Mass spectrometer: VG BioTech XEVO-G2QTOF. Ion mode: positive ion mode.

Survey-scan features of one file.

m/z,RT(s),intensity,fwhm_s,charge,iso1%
90.505,536,3.6e2,6,-,-
112.517,537,2.2e2,6,-,-
381.078,537,1.4e2,2,-,-
224.163,537,3.6e2,3,-,-
141.985,537,1.9e2,2,-,-
149.931,537,1.6e2,3,-,-
169.977,537,1.2e2,2,-,-
279.229,538,2.6e2,2,-,-
140.997,538,1.3e2,5,-,-
190.956,538,2.1e2,5,-,-
91.503,538,2.8e2,3,-,-
223.989,538,1.8e2,11,-,-
148.057,538,1.6e2,1,-,-
113.016,538,2.7e2,3,-,-
277.215,538,2.6e2,6,-,-
131.535,538,1.4e2,6,-,-
90.508,539,3.0e2,3,-,-
281.243,539,2.3e2,3,-,-
163.037,539,1.6e2,5,-,-
142.124,539,2.2e2,1,-,-
195.992,539,1.4e2,6,-,-
186.985,539,2.1e2,4,-,-
158.002,539,2.0e2,4,-,-
284.910,539,1.4e2,4,-,-
158.962,541,3.3e2,2,-,-
165.982,541,1.7e2,4,-,-
106.087,541,1.2e2,1,-,-
112.519,542,3.5e2,3,-,-
141.981,542,1.8e2,3,-,-
149.927,542,1.6e2,2,-,-
156.987,542,2.3e2,2,-,-
153.124,542,1.2e2,5,-,-
140.994,542,1.3e2,2,-,-
176.091,542,1.3e2,2,-,-
148.061,542,1.3e2,5,-,-
182.962,543,2.0e2,2,-,-
163.039,543,3.0e2,3,-,-
158.006,543,2.1e2,1,-,-
130.005,543,1.3e2,2,-,-
281.248,544,2.3e2,2,1,26
156.989,544,2.5e2,4,-,-
131.532,544,1.6e2,1,-,-
157.998,544,1.7e2,2,-,-
130.048,544,1.6e2,1,-,-
142.120,545,2.6e2,1,-,-
284.328,545,3.6e2,2,-,-
297.243,545,2.4e2,2,-,-
115.962,545,1.2e2,6,-,-
165.986,545,1.2e2,2,-,-
479.301,545,2.3e2,3,-,-
335.192,545,1.5e2,1,-,-
158.003,546,2.0e2,3,-,-
190.960,546,1.9e2,1,-,-
188.959,546,1.4e2,3,-,-
149.935,546,1.2e2,1,-,-
131.535,546,2.0e2,1,-,-
147.930,546,1.9e2,2,-,-
188.955,546,1.7e2,6,-,-
153.127,546,1.5e2,6,-,-
182.962,546,1.3e2,2,-,-
195.994,547,1.3e2,6,-,-
149.932,547,1.4e2,1,-,-
111.521,548,3.7e2,2,-,-
140.999,549,1.6e2,4,-,-
186.989,549,1.3e2,3,-,-
200.201,551,1.2e2,2,-,-
353.269,551,2.6e2,3,-,-
158.961,551,2.2e2,7,-,-
158.008,551,1.3e2,3,-,-
281.242,552,1.7e2,2,-,-
553.266,552,1.2e2,3,-,-
110.018,552,1.8e2,6,-,-
241.216,552,1.4e2,2,-,-
160.983,552,1.7e2,2,-,-
91.503,552,1.9e2,8,-,-
113.015,552,1.5e2,3,-,-
329.251,552,1.2e2,2,-,-
140.995,553,2.2e2,2,-,-
113.101,553,1.4e2,2,-,-
148.061,553,1.2e2,4,-,-
101.069,553,1.5e2,2,-,-
188.955,553,1.8e2,3,-,-
99.512,553,1.3e2,2,-,-
106.085,553,1.2e2,5,-,-
353.276,553,1.9e2,1,-,-
147.930,553,1.2e2,3,-,-
449.111,553,1.2e2,5,-,-
141.981,554,2.5e2,2,-,-
190.957,554,1.7e2,4,-,-
279.238,554,1.7e2,3,-,-
255.235,554,1.5e2,1,-,-
112.518,554,2.5e2,3,-,-
171.148,554,1.5e2,2,-,-
98.980,554,1.2e2,1,-,-
156.988,555,1.8e2,2,-,-
111.521,555,3.2e2,4,-,-
141.982,556,1.9e2,4,-,-
94.044,556,1.7e2,1,-,-
381.083,556,1.7e2,4,-,-
140.992,556,1.3e2,2,-,-
281.252,556,1.3e2,4,-,-
284.909,556,1.9e2,2,-,-
279.232,556,2.0e2,5,-,-
139.991,557,3.5e2,3,-,-
281.239,557,1.8e2,2,-,-
149.932,557,1.9e2,5,-,-
113.017,557,2.3e2,9,-,-
147.932,557,1.4e2,5,-,-
110.020,558,2.1e2,7,-,-
91.499,558,1.2e2,1,-,-
153.127,558,2.3e2,1,-,-
130.007,558,1.7e2,3,-,-
165.980,558,1.3e2,6,-,-
479.305,558,2.4e2,2,-,-
381.073,559,1.3e2,5,-,-
140.998,559,1.5e2,6,-,-
160.985,559,1.3e2,2,-,-
284.912,559,1.2e2,2,-,-
186.979,559,2.7e2,5,-,-
412.204,559,1.3e2,4,-,-
326.380,561,2.8e2,5,-,-
281.246,561,2.0e2,4,-,-
326.372,561,1.6e2,4,-,-
111.524,561,2.1e2,3,-,-
142.122,562,2.0e2,5,-,-
255.234,562,1.5e2,4,-,-
279.233,562,2.1e2,2,-,-
130.049,562,1.8e2,1,-,-
147.931,562,1.6e2,7,-,-
308.089,562,1.2e2,2,-,-
113.017,563,3.1e2,7,-,-
112.518,563,3.0e2,5,-,-
182.968,563,1.5e2,2,-,-
158.002,563,1.7e2,9,-,-
213.184,563,1.6e2,3,-,-
91.503,563,2.4e2,5,-,-
148.060,563,1.8e2,3,-,-
281.249,564,1.7e2,2,-,-
277.215,564,1.2e2,4,-,-
140.993,564,2.1e2,1,-,-
190.957,564,1.8e2,2,-,-
188.957,564,2.0e2,3,-,-
381.080,564,1.9e2,1,-,-
353.267,564,3.1e2,4,-,-
110.020,564,1.9e2,2,-,-
149.930,564,1.5e2,8,-,-
186.980,565,3.4e2,4,-,-
142.120,565,2.8e2,1,-,-
279.228,565,2.1e2,1,-,-
255.231,565,2.3e2,3,-,-
110.016,565,1.4e2,1,-,-
520.348,565,2.9e2,1,-,-
131.532,566,1.6e2,1,-,-
381.072,566,2.4e2,2,-,-
281.245,566,2.1e2,1,-,-
223.986,566,2.0e2,1,-,-
85.073,566,1.7e2,1,-,-
153.128,567,1.9e2,3,-,-
188.959,567,1.6e2,1,-,-
113.013,567,1.2e2,2,-,-
156.989,567,2.1e2,2,-,-
101.070,567,1.3e2,3,-,-
281.253,567,2.2e2,2,-,-
157.999,567,1.4e2,2,-,-
381.082,567,1.7e2,2,-,-
297.241,568,1.3e2,5,-,-
112.521,568,2.3e2,1,-,-
149.928,568,1.3e2,2,-,-
140.996,568,1.7e2,6,-,-
94.045,568,1.3e2,2,-,-
142.992,569,1.4e2,3,-,-
355.104,569,1.2e2,3,-,-
255.228,569,1.7e2,3,-,-
141.982,569,2.9e2,5,-,-
148.064,571,2.0e2,2,-,-
284.912,571,1.6e2,5,-,-
279.236,571,1.8e2,2,-,-
223.982,571,1.6e2,6,-,-
142.122,571,2.7e2,3,-,-
186.988,571,1.2e2,3,-,-
91.503,572,2.6e2,6,-,-
114.014,572,1.2e2,2,-,-
149.933,572,1.8e2,2,-,-
157.999,572,1.6e2,2,-,-
130.049,572,2.0e2,1,-,-
165.985,572,2.0e2,2,-,-
297.246,572,1.9e2,2,-,-
99.511,572,1.7e2,2,-,-
147.931,573,1.7e2,4,-,-
148.060,573,1.4e2,2,-,-
106.084,573,1.3e2,1,-,-
281.248,573,2.1e2,3,-,-
255.232,574,2.3e2,2,-,-
109.520,574,1.4e2,1,-,-
139.984,575,3.4e2,4,-,-
110.019,575,1.7e2,2,-,-
90.509,575,2.9e2,4,-,-
186.987,575,2.0e2,3,-,-
156.992,575,1.6e2,5,-,-
132.531,575,1.2e2,1,-,-
